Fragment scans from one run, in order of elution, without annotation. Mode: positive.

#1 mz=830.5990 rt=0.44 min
50-100% at m/z 341.8199,240.8669.
10-50% at m/z 426.7988,442.7664,139.9156,527.7378,527.7610.
0-10% at m/z 325.8423,442.7806,139.9228,543.7303,628.7135,343.8264,426.7714.

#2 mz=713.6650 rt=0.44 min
50-100% at m/z 240.8671.
10-50% at m/z 139.9163,325.8452,341.8189,426.7998.
0-10% at m/z 139.9285,242.8655,410.8164,224.8913.

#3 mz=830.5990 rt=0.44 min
50-100% at m/z 341.8205,240.8665.
10-50% at m/z 442.7704,426.7946,527.7509,139.9197.
0-10% at m/z 418.2798,373.9408,545.7350,343.8169,325.8399,325.8551,544.7381,387.7156.

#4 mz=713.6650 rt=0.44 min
50-100% at m/z 240.8673.
10-50% at m/z 139.9169,341.8217,426.8031,242.8703,325.8515,325.8346,572.8315,240.8410.
0-10% at m/z 318.9594,629.0854,465.8923,529.0304,396.1100.

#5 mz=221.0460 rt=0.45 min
50-100% at m/z 121.0403.
10-50% at m/z 104.1053,139.0511,140.0369,98.0236,168.0407,121.0505,168.0303,158.0491,140.0454,122.0237,93.0414.
0-10% at m/z 93.0497,83.0141.

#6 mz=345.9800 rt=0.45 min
50-100% at m/z 112.1014.
10-50% at m/z 168.0338,212.0242,199.0256,171.0197,258.0368,199.0119,186.0126,140.0034,156.9853,153.0155,243.0060,154.0189.
0-10% at m/z 196.0320.

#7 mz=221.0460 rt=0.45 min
50-100% at m/z 121.0401,140.0363.
10-50% at m/z 93.0461,112.0399,122.0203,139.0489,111.0564,96.0423,157.0576,110.0208,168.0264,88.0375,92.0743,158.0400.

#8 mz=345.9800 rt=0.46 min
50-100% at m/z 112.1002.
10-50% at m/z 199.0187,168.0320,186.0581,199.0110,171.0205,186.0071,140.0026,258.0267,156.9851,258.0402.
0-10% at m/z 212.0176,154.0245,183.9908.

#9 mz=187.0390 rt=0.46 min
50-100% at m/z 123.0570.
10-50% at m/z 95.0601,81.0415,81.0469,95.0674,124.0450,141.0647,96.0424,82.0454,141.1072,142.0936,116.0503,104.1070,140.0375.

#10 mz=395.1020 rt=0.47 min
50-100% at m/z 156.0667,202.0716,208.0634.
10-50% at m/z 130.0511,270.0636,206.0406,97.0288,114.0558,138.0636.
0-10% at m/z 224.0634,84.0487,224.0540,180.0669,84.0409.

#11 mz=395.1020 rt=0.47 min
50-100% at m/z 156.0648,202.0711,208.0600.
10-50% at m/z 162.0552,130.0529,84.0449,158.0806,270.0660,206.0450,97.0306,252.0482,224.0582,157.0662.
0-10% at m/z 208.0745.

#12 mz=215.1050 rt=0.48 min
50-100% at m/z 112.0782,70.0652,98.0604,84.0446,114.0581.
10-50% at m/z 130.0520,170.0864,156.0733,85.0257,187.0730,124.0771,142.0988,169.1348,81.0690.

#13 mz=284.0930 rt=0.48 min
50-100% at m/z 149.0717,121.0750,213.0861,195.0773,167.0813.
10-50% at m/z 121.0826,238.1202,168.0894,192.1088,119.0657,166.0508,129.0660,107.0603,119.0593.

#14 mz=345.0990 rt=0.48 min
50-100% at m/z 156.0649.
10-50% at m/z 202.0739,327.1241,156.0737,183.0463,208.0614,130.0577,164.0645,97.0320,132.0450,180.0672,284.1186,97.0250,214.1410.

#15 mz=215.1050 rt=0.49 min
50-100% at m/z 128.0744,130.0499,112.0773,98.0649,170.0816.
10-50% at m/z 112.0870,169.1342,100.0738,156.0709,87.0426,139.1009,170.0677,91.0509,155.0724.

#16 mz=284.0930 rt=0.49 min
50-100% at m/z 213.0878,149.0716,167.0804,121.0736.
10-50% at m/z 121.0809,195.0723,156.0658,195.0861,238.1188,167.0916,150.0584,107.0698,112.0767,150.0775.

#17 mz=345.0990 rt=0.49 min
50-100% at m/z 156.0642,327.1219.
10-50% at m/z 259.1234,183.0410,202.0694,284.1106,168.0438,328.1161,112.0835,195.0753,238.0526,96.0440,202.0584,246.0912.

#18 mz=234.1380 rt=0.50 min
50-100% at m/z 98.0973.
10-50% at m/z 156.1384,101.0585,174.1524,174.1431,96.0795,146.1184,114.0904,70.0643,102.0590.
0-10% at m/z 116.1052,102.0520,138.1367,146.1247.

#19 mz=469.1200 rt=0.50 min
50-100% at m/z 146.0608,188.0709,174.0554.
10-50% at m/z 261.0897,216.0687,307.0956,289.0817,216.0573,70.0289.
0-10% at m/z 212.0719,192.0666,134.0436,175.0596,240.0670.

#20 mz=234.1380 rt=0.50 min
50-100% at m/z 98.0956,101.0651,98.1010.
10-50% at m/z 156.1359,174.1501,174.1137,146.1143,132.0780,114.0870,81.0712,84.0451,87.0450,157.1425,156.1428.

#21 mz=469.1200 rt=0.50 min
50-100% at m/z 146.0605,188.0718,216.0660,174.0545.
10-50% at m/z 261.0884,289.0848,307.0891,174.0659,349.1069,307.1064,192.0692,254.0853,134.0461.
0-10% at m/z 212.0695.

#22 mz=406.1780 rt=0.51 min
50-100% at m/z 244.1538.
10-50% at m/z 226.1431,245.1540,178.1285.
0-10% at m/z 72.0522,178.1163,389.2051,388.2121,242.1057,351.6763,243.0525,286.1767,244.0873,174.1517.

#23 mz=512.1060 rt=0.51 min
50-100% at m/z 295.0068.
10-50% at m/z 205.9633,276.9921.
0-10% at m/z 288.3383,231.0132,162.0644,320.9920,205.9496,251.1122,397.0139,160.0640,333.0735,380.1336,263.7306.

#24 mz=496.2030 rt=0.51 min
50-100% at m/z 279.0348.
10-50% at m/z 279.0219,367.1091,232.1658,479.2293,214.1375,156.0712,478.2378,369.1953,214.1489,351.1570,478.1598,349.1047.
0-10% at m/z 243.0228.

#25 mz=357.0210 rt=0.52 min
50-100% at m/z 180.0233.
10-50% at m/z 196.0817,240.0674,143.0877,340.1108,212.9275,70.0619,145.0538,237.0432,157.0578,86.0626,223.0421,234.8765.
0-10% at m/z 280.0422.

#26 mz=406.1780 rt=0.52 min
50-100% at m/z 244.1554.
10-50% at m/z 245.1597,226.1515,226.1416.
0-10% at m/z 388.1938,178.1196,126.0955,262.1640,188.0587,171.0495,316.0740,216.9911,276.0251,362.1873.

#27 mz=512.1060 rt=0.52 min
50-100% at m/z 295.0098.
10-50% at m/z 277.0029,205.9619,165.9719.
0-10% at m/z 219.1013,275.1198,367.1294,384.1273,294.0098,424.0614,343.1459,293.9963,383.0773,289.0821.

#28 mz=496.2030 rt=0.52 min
50-100% at m/z 279.0341.
10-50% at m/z 214.1405.
0-10% at m/z 261.0266,232.1581,290.9966,364.2231,367.1134,345.1126,149.9887,189.9927,146.0340,478.2421,214.1519,279.0995.

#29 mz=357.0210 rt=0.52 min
50-100% at m/z 180.0220.
10-50% at m/z 252.1719,115.0847,241.0778,145.0558,196.0559,98.0405.
0-10% at m/z 155.0383,181.0226,162.0547,169.0414,146.9676,225.0728,250.0600.

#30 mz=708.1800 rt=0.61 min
50-100% at m/z 490.1035.
10-50% at m/z 446.1304,491.1093,446.1108,359.0773,403.0749,403.1503,219.1025,313.0703,317.0627.
0-10% at m/z 219.0891,400.1014,383.0743,575.3085.

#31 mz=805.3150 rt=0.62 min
50-100% at m/z 219.0997,204.0840,204.0953.
10-50% at m/z 130.0476,441.1663.
0-10% at m/z 423.1591,238.0905,350.1464,366.1306,241.0790,441.1834,90.0552,168.0667,220.1009.

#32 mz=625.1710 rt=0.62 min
50-100% at m/z 479.1323.
10-50% at m/z 276.0512,625.1727.
0-10% at m/z 422.0992,220.0982,231.0222,480.9732,602.2326,362.0708,219.1106,515.9401,480.1182,480.1313,265.9774.

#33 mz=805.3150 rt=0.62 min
50-100% at m/z 219.0975,204.0915,204.0824.
10-50% at m/z 350.1472,441.1778.
0-10% at m/z 186.0830,220.0943,442.1851,130.0583,491.1184,587.2399,202.0865,220.0737,220.1040.

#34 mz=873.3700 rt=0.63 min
50-100% at m/z 219.0968,219.1055.
10-50% at m/z 437.1933.
0-10% at m/z 438.1921,206.7647,448.0880,655.1122,90.0523,437.1667,557.9427,837.2794,351.1411.

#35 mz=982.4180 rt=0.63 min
50-100% at m/z 437.1957,219.1011,437.1828.
10-50% at m/z 219.0910,655.2788,438.1760,220.1010,765.1024.
0-10% at m/z 752.9916,656.2723,202.0671,655.2527,764.1346,873.1465.

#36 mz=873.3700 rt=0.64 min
50-100% at m/z 219.0943,219.1037,437.1874.
10-50% at m/z 438.1964.
0-10% at m/z 656.5096,220.0965,655.2776,655.2973,868.9832,584.0837,439.2217,617.1620,743.2310,873.3689.

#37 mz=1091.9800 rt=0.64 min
50-100% at m/z 437.1931,219.0994.
10-50% at m/z 220.1011,438.1937,655.2729,873.3779,873.3506,657.2673.
0-10% at m/z 874.3553,655.2997,439.1996,656.2838,875.3621,658.2751.

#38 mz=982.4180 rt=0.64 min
50-100% at m/z 219.0995,437.1861.
10-50% at m/z 655.2812.
0-10% at m/z 220.1012,438.1884,656.2902,437.2185,873.3764,202.0886,90.0541.

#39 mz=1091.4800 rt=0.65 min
50-100% at m/z 437.1906,219.0957,655.2851.
10-50% at m/z 873.3550,874.3585,438.1929,873.3885,220.1063,656.2630.
0-10% at m/z 656.2857,657.2843,875.3989,835.0933,438.1694.

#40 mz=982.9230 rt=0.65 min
50-100% at m/z 219.0987,437.1865.
10-50% at m/z 438.1896.
0-10% at m/z 656.2798,439.2019,656.3107,220.0969,655.2726,222.1085,655.3018,667.1740,657.2835,765.1113,437.1497.

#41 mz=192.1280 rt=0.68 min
50-100% at m/z 98.0960.
10-50% at m/z 116.1080,81.0711,99.1012,96.0812,79.0564.
0-10% at m/z 174.1464,174.1567,156.1497,146.0993,59.0491,70.0663,102.0905,97.0892.

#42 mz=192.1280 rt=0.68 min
50-100% at m/z 98.0978.
10-50% at m/z 156.1408,174.1514.
0-10% at m/z 81.0706,99.1039,116.1116,114.0889,108.0827,70.0687,96.0790,110.1012,81.0763,97.0644,79.0522.

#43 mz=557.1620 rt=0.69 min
50-100% at m/z 208.0616,297.1074.
10-50% at m/z 270.0646,395.1246,252.0465,202.0707,359.1042,341.0888,270.0562,359.1180,341.1040,521.1685,90.0581,142.0536.

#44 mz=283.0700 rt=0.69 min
50-100% at m/z 155.0458,265.0894,153.0648.
10-50% at m/z 83.0603,107.0617,196.0735,265.1023,129.0666,88.0375,151.0512,150.0790,179.0533,179.0418,151.0797.

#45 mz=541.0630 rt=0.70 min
50-100% at m/z 186.0893,366.0303,489.2000,156.0692,236.0634,277.0916.
10-50% at m/z 227.1144,427.0897,86.0552,307.0956,349.0952,178.0518,200.0674,245.9905.

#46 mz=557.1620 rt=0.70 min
50-100% at m/z 297.1082,208.0582.
10-50% at m/z 208.0714,359.1062,270.0593,395.1269,252.0482,219.1074,341.0979,130.0533,396.1345,377.1124,359.1258,252.0605.

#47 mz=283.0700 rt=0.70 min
50-100% at m/z 155.0461,265.0934,107.0608,153.0659,196.0707.
10-50% at m/z 129.0643,179.0445,88.0402,219.0882,129.0715,179.0546,83.0623,151.0788,151.0498.

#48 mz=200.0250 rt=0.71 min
50-100% at m/z 108.0453,108.0523.
10-50% at m/z 137.0397,82.0287,82.0619,137.0340,126.0538,82.0722,154.0482,80.0468,154.0678,100.0386,98.0597,85.0164.

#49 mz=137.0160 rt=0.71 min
50-100% at m/z 119.0357.
10-50% at m/z 110.0340,94.0402,82.0416,110.0410,92.0230.
0-10% at m/z 92.0544,120.0294,92.0480,94.0482,120.0228,67.0252,95.0495,120.0390.

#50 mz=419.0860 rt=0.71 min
50-100% at m/z 154.9746,282.9066,130.0567,358.0890,257.0387,201.9588,231.0138,273.9235,244.1541,267.0619,194.0124,257.0528.
10-50% at m/z 131.0619,199.0043.

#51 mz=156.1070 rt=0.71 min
50-100% at m/z 111.0427,111.0504.
10-50% at m/z 98.0970,109.0827,84.0819,79.0531.
0-10% at m/z 86.1018,82.0657,85.0305,81.0591,110.9815,138.1249,71.0117,97.0716.

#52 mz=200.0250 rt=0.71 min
50-100% at m/z 137.0337,82.0287,82.0676.
10-50% at m/z 108.0429,80.0484,109.0417,82.0624,98.0608,126.0569,154.0583,100.0394,84.0442,110.0215,155.0536.

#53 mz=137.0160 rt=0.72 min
50-100% at m/z 119.0353,110.0354.
10-50% at m/z 92.0495,119.0425,120.0226,94.0368,94.0637,79.0442,82.0466,94.0710,92.0288,67.0358,92.0457,82.0410.

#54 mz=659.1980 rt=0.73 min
50-100% at m/z 297.1085.
10-50% at m/z 297.1196,208.0621,351.1342,202.0713.
0-10% at m/z 208.0524,303.1373,443.0863,429.1328,333.1375,209.0614,469.0351,232.9818,465.1688.

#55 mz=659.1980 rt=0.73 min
50-100% at m/z 297.1095,208.0607.
10-50% at m/z 226.0717,202.0701,641.2045,334.1335,428.1272.
0-10% at m/z 544.6176,364.0370,382.1675,408.9187,659.1993,642.2063,384.1365.

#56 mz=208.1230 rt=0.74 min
50-100% at m/z 146.1185.
10-50% at m/z 107.0720,106.0688,131.0770,190.0862,108.0848,120.0772,92.0503,162.0962.
0-10% at m/z 146.0609,84.0390,148.0899,83.0188,110.0239.

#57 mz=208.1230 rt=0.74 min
50-100% at m/z 146.1180.
10-50% at m/z 107.0738,162.0902,161.0839,131.0666,151.0608,128.1076,164.0715,91.0621,147.0626,108.0096.
0-10% at m/z 191.0961,100.0633,190.0096.

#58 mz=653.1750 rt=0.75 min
50-100% at m/z 653.1670.
10-50% at m/z 473.1332,476.0827,447.0522,314.0476,518.5711,440.9618,427.0583,509.1409,411.0693,504.2380,434.1622,527.7836,578.0728.

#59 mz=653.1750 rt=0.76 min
50-100% at m/z 653.1842.
10-50% at m/z 502.1297,636.0806,509.1577,345.1246.
0-10% at m/z 461.0929,440.0514,525.0745,555.0549,473.1393,402.9819,505.0885,576.8253,590.0596.

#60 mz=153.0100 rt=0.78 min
50-100% at m/z 110.0366,136.0127.
10-50% at m/z 136.0208,81.0114,108.0443,70.0293,137.0397,137.0230,82.0415,85.0442,81.0054,137.0143.
0-10% at m/z 80.0501,93.0109.

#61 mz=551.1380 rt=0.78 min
50-100% at m/z 261.0922,380.0822,533.0757,315.8973,359.0884,455.9872,298.0368,253.0842,284.1344,262.0048,326.1329,345.0526,129.0672,261.1105.

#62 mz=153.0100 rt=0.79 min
50-100% at m/z 110.0364,136.0137.
10-50% at m/z 108.0448,85.0419,81.0145,109.0429,81.0082,111.0302,82.0347,108.0189.
0-10% at m/z 96.0061,82.0407,57.0440,122.0970.

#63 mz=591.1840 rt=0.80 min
50-100% at m/z 427.1287.
10-50% at m/z 428.1428,357.0281,244.0771,411.1010,427.1503,345.1495,497.0583,226.0713.
0-10% at m/z 347.0786,361.1123,431.0519,416.9218,293.9848.

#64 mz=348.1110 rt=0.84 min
50-100% at m/z 156.0658,202.0684.
10-50% at m/z 130.0515,90.0520,128.0763,129.0769,154.9686,150.0526,84.0414,84.0522.
0-10% at m/z 168.0622,102.0651,110.9764,188.0632.

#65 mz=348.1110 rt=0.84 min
50-100% at m/z 156.0654.
10-50% at m/z 202.0683,84.0482,130.0468,90.0584,188.0658,90.0522,136.0653,122.0617,188.0733,154.9629,130.0552,128.0772,170.0153.

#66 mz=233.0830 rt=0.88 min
50-100% at m/z 84.0453,170.0862.
10-50% at m/z 142.0936,124.0753,163.0199,207.0342,92.9755,171.0882,169.1060,110.9744.
0-10% at m/z 98.9821,59.0701,100.0428,174.0602.

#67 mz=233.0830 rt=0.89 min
50-100% at m/z 84.0483.
10-50% at m/z 170.0816,84.0399,124.0824.
0-10% at m/z 142.0890,70.9827,81.9966,215.1437,104.0756,147.0444,99.0066,96.0850,79.0613,128.0766.

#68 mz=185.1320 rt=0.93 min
50-100% at m/z 84.9677.
10-50% at m/z 84.9601,123.1210,108.0760,152.0088,123.1116,100.9606,124.1186.
0-10% at m/z 79.0596,81.0667,101.0810,84.0798,112.9287,98.9652.

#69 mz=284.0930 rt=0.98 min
50-100% at m/z 213.0911,167.0812.
10-50% at m/z 195.0801,121.0792,238.1127,192.1135,137.0311,152.0573.
0-10% at m/z 149.0709,95.0361,175.0786,256.1356,132.0717,156.0807.

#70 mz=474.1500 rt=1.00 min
50-100% at m/z 327.1186,327.1306.
10-50% at m/z 284.1155,328.1240.
0-10% at m/z 132.0425,457.1772,268.0299,132.0535,242.1013,373.1147,333.0664,198.0676,159.0735,252.0152.

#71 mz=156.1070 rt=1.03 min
50-100% at m/z 111.0446.
10-50% at m/z 82.0630,82.0690,58.0637,118.9309,110.0276,110.0633,70.0268,83.0510,79.0527.
0-10% at m/z 66.0486,96.0522,80.0452,96.0110.

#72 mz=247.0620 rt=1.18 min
50-100% at m/z 84.0459.
10-50% at m/z 84.0408,84.0518,156.0623,130.0463,128.0714,149.0392,90.0564,126.0584,197.8751,72.0801,121.0576,156.0803.
0-10% at m/z 101.0611.

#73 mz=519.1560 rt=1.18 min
50-100% at m/z 180.0235.
10-50% at m/z 501.1643,429.1528,519.1617,222.0319,447.1503.
0-10% at m/z 447.1700,316.1064,502.1861,425.0403,309.0482,197.0668,244.0820,339.0444.

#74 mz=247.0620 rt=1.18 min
50-100% at m/z 84.0454.
10-50% at m/z 128.0668,82.0669,123.0369,156.0659,128.0744.
0-10% at m/z 123.0534,127.0154,164.9922,166.0833,124.0415,135.0906,220.0335,144.9176.

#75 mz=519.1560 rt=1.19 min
50-100% at m/z 180.0207,501.1770,429.1475.
10-50% at m/z 339.0411,222.0320,231.1003,222.0243,357.0464,246.0334,447.1615,448.1772,316.1117,223.0478,346.1232.

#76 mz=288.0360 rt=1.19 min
50-100% at m/z 127.0395.
10-50% at m/z 185.0359,167.0270,139.0295,156.0638,150.0032,244.1128,141.0011,154.9771,114.9846.
0-10% at m/z 98.0606,126.9573,139.9581,138.0762.

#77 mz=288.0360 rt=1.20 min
50-100% at m/z 127.0415.
10-50% at m/z 167.0397,184.9889,139.0365,126.9496,167.0331,130.9784,143.9630,72.0507,116.9644,109.0294,68.0503,114.0606,56.9690.

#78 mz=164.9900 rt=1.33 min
50-100% at m/z 120.0839.
10-50% at m/z 103.0534,148.0482,133.0485,135.0639,81.0424.
0-10% at m/z 91.0595,119.0667,147.0543,106.0660,107.0699,151.0639,107.0519,131.0717.

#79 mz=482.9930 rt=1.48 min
50-100% at m/z 290.9605.
10-50% at m/z 465.0106,388.9614,290.1109.
0-10% at m/z 394.1220,306.0207,217.0617,291.1034,420.1635,203.0466,465.1310,305.0661,366.9977,388.4529.

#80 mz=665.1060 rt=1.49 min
50-100% at m/z 473.0635.
10-50% at m/z 510.9705,475.0315,473.9642,473.0348,378.1292.
0-10% at m/z 474.0166,204.0922,397.0147,353.9895,215.0555,219.0921,512.0911,100.1125.

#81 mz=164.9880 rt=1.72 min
50-100% at m/z 103.0556,120.0801.
10-50% at m/z 81.0349.
0-10% at m/z 137.0209,93.0685,79.0591,68.9945,119.0685,122.0595,149.0483,91.0577,107.0466,121.0786,102.0481.

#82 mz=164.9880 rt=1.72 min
50-100% at m/z 120.0862.
10-50% at m/z 103.0580,103.0515,120.0769,77.0397.
0-10% at m/z 81.0348,93.0706,137.0275,91.0507,118.0659,108.0832,148.1098,102.0512,121.0883.

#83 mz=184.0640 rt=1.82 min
50-100% at m/z 84.9600.
10-50% at m/z 78.0375,99.9652,124.8912,98.9606,124.9009.
0-10% at m/z 100.9350,91.0619,124.0727,156.0835,121.9936,123.1047,138.0199,148.0073.

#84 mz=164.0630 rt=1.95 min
50-100% at m/z 120.0448,121.0485,162.0775,149.0738.
10-50% at m/z 120.0392,108.0496,122.0559,120.0523,121.0552,119.0389,123.0720,94.0464,149.0858,96.0657.

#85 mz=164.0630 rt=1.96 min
50-100% at m/z 121.0504,120.0440,149.0700.
10-50% at m/z 121.0554,108.0455,162.0757,123.0692,120.0800,122.0593.
0-10% at m/z 120.0757,93.0328,148.0542,106.0655,148.0749.

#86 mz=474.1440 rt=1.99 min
50-100% at m/z 327.1186.
10-50% at m/z 327.1390,355.1214,215.1432.
0-10% at m/z 385.1560,387.0074,197.9439,263.9856,170.0204,247.1270,258.0722,203.0814,98.9869,201.0974.

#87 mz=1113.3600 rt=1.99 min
50-100% at m/z 255.0157,833.1851,1052.1871,817.3071,939.6570,728.6979,921.2383,946.4254,1096.1338,773.0696,1047.7452,577.1302,917.5011.

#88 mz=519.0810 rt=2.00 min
50-100% at m/z 180.0244.
10-50% at m/z 222.0343,181.0320,244.1558,339.0476,222.0573.
0-10% at m/z 258.0242,181.0247,292.0651,298.1009,223.0429,343.1284,325.0728,443.1982.

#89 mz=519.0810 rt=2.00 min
50-100% at m/z 180.0246.
10-50% at m/z 222.0309,180.0137,181.0221,297.0306,156.0621,170.1155,236.1075,350.0321.
0-10% at m/z 224.0317,244.1613,474.0816,176.0419,464.0805.

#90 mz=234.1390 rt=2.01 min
50-100% at m/z 98.0951,101.0609.
10-50% at m/z 156.1409,98.1008,174.1458,138.1283,115.0959,188.0891,81.0741,145.0538.
0-10% at m/z 174.1110,206.1294,156.1326,174.1250.

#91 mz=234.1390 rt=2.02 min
50-100% at m/z 98.0945,98.1005.
10-50% at m/z 101.0599,101.0663,174.1482,156.1380,116.0622,148.9695,156.1524,81.0729,146.1177,138.9547,132.0680,191.1037.

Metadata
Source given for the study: cover crops
Preparation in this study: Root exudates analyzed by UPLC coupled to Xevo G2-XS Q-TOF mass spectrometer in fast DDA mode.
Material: root exudate
Project: CoverCrop RootExudates LCMS/MS DDA
Accession: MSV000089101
